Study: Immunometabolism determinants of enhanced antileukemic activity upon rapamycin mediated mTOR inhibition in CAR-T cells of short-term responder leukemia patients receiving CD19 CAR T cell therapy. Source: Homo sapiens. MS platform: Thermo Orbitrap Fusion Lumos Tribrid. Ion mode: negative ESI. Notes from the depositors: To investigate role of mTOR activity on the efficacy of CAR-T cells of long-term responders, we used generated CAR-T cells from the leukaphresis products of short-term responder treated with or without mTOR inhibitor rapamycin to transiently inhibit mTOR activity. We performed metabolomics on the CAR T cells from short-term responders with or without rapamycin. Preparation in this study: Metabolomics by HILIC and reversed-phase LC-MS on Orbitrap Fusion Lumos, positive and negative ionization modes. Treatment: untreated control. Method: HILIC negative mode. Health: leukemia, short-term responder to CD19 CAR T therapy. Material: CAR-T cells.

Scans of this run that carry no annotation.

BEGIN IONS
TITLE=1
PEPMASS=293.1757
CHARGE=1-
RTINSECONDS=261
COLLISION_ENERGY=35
59.014 2
61.988 3
71.014 17
79.957 1
96.960 16
99.008 4
135.045 2
136.089 45
148.052 1
164.084 2
177.092 9
192.115 25
193.159 57
194.163 1
205.123 6
218.094 2
220.146 54
221.154 100
222.158 1
236.105 54
249.186 12
293.176 12
END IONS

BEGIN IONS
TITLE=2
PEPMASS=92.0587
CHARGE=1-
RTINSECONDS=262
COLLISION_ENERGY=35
59.014 100
64.006 2
65.014 6
69.996 2
79.967 1
END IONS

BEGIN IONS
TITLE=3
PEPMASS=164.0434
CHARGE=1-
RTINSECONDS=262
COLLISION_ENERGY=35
41.998 3
92.058 100
END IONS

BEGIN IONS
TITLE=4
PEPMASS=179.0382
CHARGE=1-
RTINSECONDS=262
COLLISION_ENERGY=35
59.014 100
92.026 4
93.034 2
END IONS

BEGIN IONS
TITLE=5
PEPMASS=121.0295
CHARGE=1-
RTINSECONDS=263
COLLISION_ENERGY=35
59.014 100
60.017 5
61.018 39
77.054 4
78.967 2
92.027 3
121.029 7
END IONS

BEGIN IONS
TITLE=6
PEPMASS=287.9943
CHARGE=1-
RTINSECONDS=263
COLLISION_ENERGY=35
59.014 100
143.952 4
203.973 4
227.973 2
END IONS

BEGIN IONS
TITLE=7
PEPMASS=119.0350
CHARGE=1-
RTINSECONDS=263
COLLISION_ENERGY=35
59.014 100
END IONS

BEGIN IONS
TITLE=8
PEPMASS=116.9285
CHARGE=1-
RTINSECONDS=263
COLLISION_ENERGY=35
59.014 1
99.926 100
116.928 55
END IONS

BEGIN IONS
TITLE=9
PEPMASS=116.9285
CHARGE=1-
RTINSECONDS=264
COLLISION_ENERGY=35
59.014 8
71.050 1
100.926 100
END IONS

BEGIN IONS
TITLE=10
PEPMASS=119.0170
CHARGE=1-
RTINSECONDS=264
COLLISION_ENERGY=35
59.014 100
END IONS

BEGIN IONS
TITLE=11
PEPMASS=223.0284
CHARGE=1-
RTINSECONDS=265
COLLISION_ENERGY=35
42.999 4
59.014 41
59.967 6
73.011 2
74.991 100
79.957 5
93.001 55
94.981 3
96.960 4
99.925 7
100.933 62
114.949 7
116.928 7
119.951 2
122.975 6
123.902 9
125.900 8
142.944 4
149.009 41
150.989 3
206.997 4
223.028 66
END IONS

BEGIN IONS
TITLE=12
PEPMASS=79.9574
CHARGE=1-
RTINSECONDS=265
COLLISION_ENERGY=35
43.038 5
53.048 5
59.050 5
59.220 5
66.006 7
69.326 5
79.957 100
END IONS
